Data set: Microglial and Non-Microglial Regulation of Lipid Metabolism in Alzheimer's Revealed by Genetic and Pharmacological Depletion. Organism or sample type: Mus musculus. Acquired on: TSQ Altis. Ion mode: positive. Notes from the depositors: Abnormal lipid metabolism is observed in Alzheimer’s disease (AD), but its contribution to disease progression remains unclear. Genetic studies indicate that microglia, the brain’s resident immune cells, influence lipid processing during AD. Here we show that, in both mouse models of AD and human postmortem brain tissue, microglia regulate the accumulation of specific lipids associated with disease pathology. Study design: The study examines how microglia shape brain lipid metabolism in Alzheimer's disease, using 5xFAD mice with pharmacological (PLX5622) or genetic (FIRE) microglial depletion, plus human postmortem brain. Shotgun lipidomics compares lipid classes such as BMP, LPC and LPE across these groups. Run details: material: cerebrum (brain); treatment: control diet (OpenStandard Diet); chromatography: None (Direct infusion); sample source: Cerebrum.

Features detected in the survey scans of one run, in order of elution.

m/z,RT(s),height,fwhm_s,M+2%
704.9,410,3.2e5,9,-
958.1,410,3.7e5,3,-
879.2,410,2.3e5,11,-
966.4,410,2.2e5,18,-
948.7,410,2.0e5,22,-
980.5,410,1.8e5,13,-
987.0,410,1.7e5,19,-
662.8,411,2.4e5,21,-
685.0,411,2.2e5,6,-
907.8,412,5.2e5,5,-
906.7,412,2.7e5,19,-
635.1,413,2.5e5,12,-
923.4,413,2.3e5,22,-
963.7,413,2.1e5,24,-
674.7,414,5.1e5,11,-
859.2,414,2.2e5,6,-
642.2,415,1.8e5,9,-
643.1,416,2.4e5,8,-
688.1,417,2.4e5,8,-
978.7,417,2.0e5,42,-
